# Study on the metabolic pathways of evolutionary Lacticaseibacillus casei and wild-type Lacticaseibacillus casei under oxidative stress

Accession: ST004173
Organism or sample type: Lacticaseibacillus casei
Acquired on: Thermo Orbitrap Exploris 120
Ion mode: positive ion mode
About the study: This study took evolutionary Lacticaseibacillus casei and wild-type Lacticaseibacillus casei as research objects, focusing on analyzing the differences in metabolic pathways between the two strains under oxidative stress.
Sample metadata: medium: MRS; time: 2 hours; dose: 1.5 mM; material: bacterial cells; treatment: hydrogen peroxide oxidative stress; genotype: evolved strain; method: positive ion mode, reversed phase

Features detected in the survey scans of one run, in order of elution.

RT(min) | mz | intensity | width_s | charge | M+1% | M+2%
3.08 | 373.2449 | 2.4e6 | 2 | - | - | -
3.08 | 342.1718 | 2.1e6 | 2 | - | - | -
3.08 | 472.2410 | 7.4e6 | 2 | 2 | 33 | -
3.08 | 346.1978 | 7.4e6 | 2 | - | - | -
3.08 | 519.2414 | 5.7e6 | 3 | 1 | 22 | -
3.08 | 808.3968 | 4.6e6 | 3 | 2 | 83 | -
3.08 | 490.2282 | 4.4e6 | 2 | 2 | 46 | -
3.08 | 294.1452 | 4.1e6 | 2 | - | - | -
3.08 | 345.1450 | 3.0e6 | 2 | - | - | -
3.08 | 339.6643 | 2.8e6 | 3 | 2 | 39 | -
3.08 | 855.3855 | 2.7e6 | 3 | 1 | 49 | -
3.08 | 730.3369 | 2.7e6 | 3 | - | - | -
3.08 | 678.3220 | 2.3e6 | 3 | - | - | -
3.08 | 309.8228 | 2.2e6 | 5 | 3 | 41 | -
3.09 | 280.1294 | 1.1e7 | 2 | 1 | 14 | -
3.09 | 745.8480 | 5.3e6 | 2 | 2 | 67 | -
3.09 | 845.3827 | 2.8e6 | 2 | 2 | 56 | -
3.09 | 381.6935 | 2.6e6 | 2 | - | - | -
3.09 | 731.3245 | 2.5e6 | 2 | - | - | -
3.09 | 774.6973 | 2.3e6 | 2 | 3 | 105 | -
3.09 | 399.2367 | 2.3e6 | 2 | - | - | -
3.09 | 780.3922 | 2.1e6 | 2 | 1 | 36 | -
3.09 | 390.6984 | 2.0e6 | 1 | - | - | -
3.09 | 84.9289 | 2.0e6 | 2 | - | - | -
3.09 | 635.8056 | 1.1e7 | 2 | 2 | 59 | -
3.09 | 485.3591 | 1.1e7 | 2 | 1 | 28 | -
3.09 | 585.7831 | 7.2e6 | 3 | 2 | 77 | -
3.09 | 411.7274 | 3.7e6 | 2 | 2 | 48 | -
3.09 | 543.2770 | 3.5e6 | 4 | - | - | -
3.09 | 854.3974 | 2.6e6 | 3 | 2 | 86 | -
3.09 | 180.6382 | 2.3e6 | 4 | - | - | -
3.09 | 402.2354 | 2.1e6 | 3 | - | - | -
3.10 | 696.6602 | 5.4e6 | 2 | 3 | 98 | -
3.10 | 560.9265 | 3.8e6 | 2 | 3 | 89 | -
3.10 | 377.2040 | 3.7e6 | 2 | - | - | -
3.10 | 661.3302 | 3.2e6 | 2 | - | - | -
3.10 | 570.2690 | 3.0e6 | 2 | 2 | 66 | -
3.10 | 625.2944 | 3.0e6 | 2 | 2 | 59 | -
3.10 | 320.1820 | 3.0e6 | 2 | - | - | -
3.10 | 207.6211 | 2.7e6 | 2 | - | - | -
3.10 | 432.2405 | 2.3e6 | 3 | 2 | 60 | -
3.10 | 770.3580 | 2.1e6 | 3 | 2 | 77 | -
3.10 | 634.6386 | 3.7e6 | 2 | 3 | 85 | -
3.10 | 622.2828 | 2.7e6 | 2 | - | - | -
3.10 | 324.1559 | 2.1e6 | 2 | - | - | -
3.10 | 903.3890 | 2.0e6 | 2 | 2 | 82 | -
3.11 | 506.9089 | 1.3e7 | 2 | 3 | 74 | -
3.11 | 718.8564 | 6.5e6 | 2 | 2 | 82 | -
3.11 | 951.4549 | 6.3e6 | 2 | 2 | 90 | -
3.11 | 288.1920 | 5.0e6 | 4 | - | - | -
3.11 | 759.8603 | 4.5e6 | 2 | 2 | 88 | -
3.11 | 753.8207 | 4.3e6 | 2 | 2 | 99 | -
3.11 | 851.3893 | 3.3e6 | 2 | 2 | 77 | -
3.11 | 444.5620 | 3.0e6 | 3 | 3 | 79 | -
3.11 | 323.6743 | 2.8e6 | 2 | - | - | -
3.11 | 310.1406 | 2.6e6 | 3 | - | - | -
3.11 | 743.3405 | 2.4e6 | 1 | - | - | -
3.11 | 466.2518 | 2.1e6 | 1 | - | - | -
3.11 | 256.1756 | 1.2e7 | 2 | - | - | -
3.11 | 768.3781 | 1.0e7 | 2 | 2 | 78 | -
3.11 | 588.9647 | 8.5e6 | 3 | 3 | 83 | -
3.11 | 261.1311 | 7.6e6 | 2 | - | - | -
3.11 | 348.1769 | 7.2e6 | 4 | - | - | -
3.11 | 419.2327 | 6.5e6 | 2 | 2 | 46 | -
3.11 | 467.2968 | 5.6e6 | 2 | 1 | 21 | -
3.11 | 313.6611 | 5.6e6 | 3 | - | - | -
3.11 | 440.7546 | 5.0e6 | 3 | 2 | 52 | -
3.11 | 497.7097 | 4.5e6 | 2 | 2 | 41 | -
3.11 | 276.1499 | 3.5e6 | 2 | 2 | 36 | -
3.11 | 338.1713 | 3.4e6 | 2 | - | - | -
3.11 | 293.1841 | 3.2e6 | 2 | - | - | -
3.11 | 846.9162 | 3.1e6 | 2 | 2 | 96 | -
3.11 | 324.1457 | 2.8e6 | 2 | - | - | -
3.11 | 559.2704 | 2.6e6 | 3 | - | - | -
3.11 | 334.1401 | 2.5e6 | 2 | - | - | -
3.11 | 421.2067 | 2.5e6 | 2 | - | - | -
3.11 | 550.7843 | 2.4e6 | 1 | - | - | -
3.11 | 726.3812 | 2.1e6 | 2 | - | - | -
3.11 | 720.3649 | 1.9e6 | 3 | - | - | -
3.11 | 503.2464 | 4.5e6 | 2 | 1 | 28 | -
3.11 | 739.3707 | 2.6e6 | 2 | 2 | 72 | -
3.11 | 360.2130 | 2.5e6 | 2 | - | - | -
3.11 | 470.2630 | 2.3e6 | 3 | - | - | -
3.12 | 278.6582 | 6.3e6 | 2 | 2 | 38 | -
3.12 | 626.3165 | 4.8e6 | 3 | 1 | 28 | -
3.12 | 828.3721 | 3.1e6 | 3 | 1 | 53 | -
3.12 | 682.8085 | 2.8e6 | 2 | 2 | 62 | -
3.12 | 711.2611 | 2.5e6 | 2 | - | - | -
3.12 | 368.1822 | 1.9e6 | 2 | - | - | -
3.12 | 240.1524 | 1.2e7 | 3 | 2 | 19 | -
3.12 | 444.2225 | 7.5e6 | 3 | 2 | 61 | -
3.12 | 384.7724 | 6.9e6 | 2 | - | - | -
3.12 | 613.3315 | 5.4e6 | 2 | 1 | 25 | -
3.12 | 270.1925 | 5.2e6 | 2 | - | - | -
3.12 | 261.1445 | 4.2e6 | 2 | - | - | -
3.12 | 203.1391 | 4.1e6 | 2 | - | - | -
3.12 | 391.2080 | 4.1e6 | 10 | - | - | -
3.12 | 642.3110 | 4.0e6 | 2 | 1 | 41 | -
3.12 | 346.2227 | 3.9e6 | 1 | - | - | -
3.12 | 719.8572 | 2.9e6 | 3 | - | - | -
3.12 | 867.9011 | 2.3e6 | 3 | 2 | 81 | -
3.12 | 201.1235 | 2.3e6 | 2 | - | - | -
3.12 | 441.3327 | 2.0e6 | 2 | - | - | -
3.13 | 180.1364 | 1.2e7 | 4 | - | - | -
3.13 | 744.3536 | 9.0e6 | 3 | 1 | 40 | -
3.13 | 584.2682 | 6.6e6 | 3 | 1 | 29 | -
3.13 | 657.3274 | 5.1e6 | 3 | 2 | 73 | -
3.13 | 194.1394 | 4.8e6 | 3 | - | - | -
3.13 | 302.2074 | 4.1e6 | 2 | - | - | -
3.13 | 674.3165 | 3.2e6 | 2 | 3 | 105 | -
3.13 | 669.3581 | 2.4e6 | 2 | 1 | 43 | -
3.13 | 419.2099 | 2.3e6 | 3 | - | - | -
3.13 | 184.6183 | 2.3e6 | 4 | - | - | -
3.13 | 302.1709 | 2.1e6 | 3 | - | - | -
3.13 | 795.7081 | 6.1e6 | 2 | 3 | 122 | -
3.13 | 439.2250 | 4.4e6 | 2 | 2 | 48 | -
3.13 | 396.1765 | 2.4e6 | 2 | - | - | -
3.13 | 405.1980 | 2.2e6 | 3 | - | - | -
3.13 | 523.2623 | 2.2e6 | 2 | - | - | -
3.13 | 834.3949 | 2.0e6 | 3 | 3 | 185 | -
3.14 | 376.1872 | 7.7e6 | 3 | 1 | 22 | -
3.14 | 295.1652 | 5.0e6 | 2 | - | - | -
3.14 | 927.7827 | 4.1e6 | 2 | 3 | 134 | -
3.14 | 244.6574 | 3.7e6 | 2 | - | - | -
3.14 | 316.1866 | 3.1e6 | 3 | - | - | -
3.14 | 703.6561 | 2.5e6 | 2 | 3 | 143 | -
3.14 | 447.2270 | 2.0e6 | 3 | - | - | -
3.14 | 458.1892 | 2.0e6 | 2 | - | - | -
3.14 | 304.1868 | 8.4e6 | 2 | - | - | -
3.14 | 332.1818 | 7.6e6 | 4 | 1 | 16 | -
3.14 | 215.6549 | 7.4e6 | 2 | 2 | 19 | -
3.14 | 512.2831 | 4.7e6 | 2 | 2 | 53 | -
3.14 | 260.1969 | 3.1e6 | 2 | - | - | -
3.14 | 374.2287 | 2.3e6 | 2 | - | - | -
3.14 | 298.1861 | 2.1e6 | 2 | - | - | -
3.14 | 183.1128 | 2.0e6 | 1 | - | - | -
3.15 | 433.2086 | 1.0e7 | 1 | 1 | 29 | -
3.15 | 322.1762 | 1.0e7 | 2 | 1 | 15 | -
3.15 | 206.0946 | 6.7e6 | 2 | - | - | -
3.15 | 316.1968 | 5.9e6 | 4 | - | - | -
3.15 | 290.1711 | 5.7e6 | 2 | - | - | -
3.15 | 777.3660 | 4.8e6 | 2 | - | - | -
3.15 | 251.6654 | 4.2e6 | 3 | - | - | -
3.15 | 171.1129 | 4.0e6 | 2 | - | - | -
3.15 | 485.2499 | 4.0e6 | 2 | - | - | -
3.15 | 710.8622 | 3.8e6 | 3 | 2 | 85 | -
3.15 | 375.2235 | 3.7e6 | 2 | - | - | -
3.15 | 409.1871 | 3.2e6 | 1 | 1 | 36 | -
3.15 | 242.1750 | 3.2e6 | 1 | - | - | -
3.15 | 512.2408 | 3.0e6 | 2 | 3 | 75 | -
3.15 | 159.0917 | 2.9e6 | 2 | - | - | -
3.15 | 170.0600 | 2.9e6 | 2 | - | - | -
3.15 | 648.8151 | 2.4e6 | 2 | 2 | 66 | -
3.15 | 130.0655 | 2.3e6 | 2 | - | - | -
3.15 | 562.2753 | 2.0e6 | 3 | - | - | -
3.15 | 677.3265 | 7.2e6 | 2 | 2 | 67 | -
3.15 | 945.4377 | 6.6e6 | 2 | 2 | 115 | -
3.15 | 506.2976 | 2.9e6 | 2 | - | - | -
3.15 | 463.7120 | 2.8e6 | 2 | - | - | -
3.15 | 144.0808 | 2.7e6 | 2 | - | - | -
3.15 | 684.2732 | 2.7e6 | 3 | - | - | -
3.15 | 658.8117 | 2.2e6 | 1 | 2 | 62 | -
3.15 | 276.1708 | 2.0e6 | 1 | - | - | -
3.15 | 521.2764 | 2.0e6 | 2 | - | - | -
3.15 | 662.3251 | 1.9e6 | 3 | - | - | -
3.15 | 189.0687 | 1.9e6 | 1 | - | - | -
3.16 | 378.1821 | 1.2e7 | 3 | 2 | 45 | -
3.16 | 616.2941 | 5.5e6 | 2 | 1 | 41 | 19
3.16 | 344.2280 | 3.9e6 | 4 | - | - | -
3.16 | 336.1555 | 3.2e6 | 3 | - | - | -
3.16 | 366.2004 | 2.7e6 | 2 | - | - | -
3.16 | 746.8571 | 2.6e6 | 3 | 2 | 78 | -
3.16 | 380.1820 | 2.5e6 | 2 | - | - | -
3.16 | 576.7817 | 2.4e6 | 2 | - | - | -
3.16 | 693.3203 | 2.2e6 | 2 | - | - | -
3.16 | 663.3209 | 2.0e6 | 3 | - | - | -
3.16 | 343.1978 | 1.5e7 | 3 | 1 | 18 | -
3.16 | 540.7935 | 1.3e7 | 2 | 2 | 57 | -
3.16 | 428.2503 | 1.3e7 | 2 | 1 | 23 | -
3.16 | 546.7700 | 8.3e6 | 3 | 2 | 75 | -
3.16 | 411.2351 | 6.1e6 | 2 | 2 | 48 | -
3.16 | 480.1993 | 5.5e6 | 2 | - | - | -
3.16 | 237.1233 | 5.3e6 | 2 | - | - | -
3.16 | 764.3639 | 5.1e6 | 3 | - | - | -
3.16 | 420.2402 | 5.1e6 | 2 | 2 | 31 | -
3.16 | 253.1183 | 4.6e6 | 2 | - | - | -
3.16 | 263.1735 | 4.0e6 | 25 | - | - | -
3.16 | 776.6997 | 3.7e6 | 2 | 3 | 72 | -
3.16 | 267.1339 | 3.4e6 | 2 | - | - | -
3.16 | 472.2767 | 3.2e6 | 2 | - | - | -
3.16 | 514.2818 | 3.2e6 | 3 | 2 | 81 | -
3.16 | 294.1449 | 2.9e6 | 3 | - | - | -
3.16 | 451.2407 | 2.8e6 | 2 | - | - | -
3.16 | 428.1583 | 2.7e6 | 1 | - | - | -
3.16 | 718.3452 | 2.3e6 | 3 | - | - | -
3.16 | 569.2895 | 2.3e6 | 2 | 3 | 65 | -
3.16 | 670.8363 | 2.0e6 | 4 | 2 | 118 | -
3.16 | 442.2145 | 2.0e6 | 3 | 3 | 84 | -
3.16 | 118.0652 | 2.0e6 | 2 | - | - | -
3.17 | 584.3040 | 1.3e7 | 3 | 1 | 32 | -
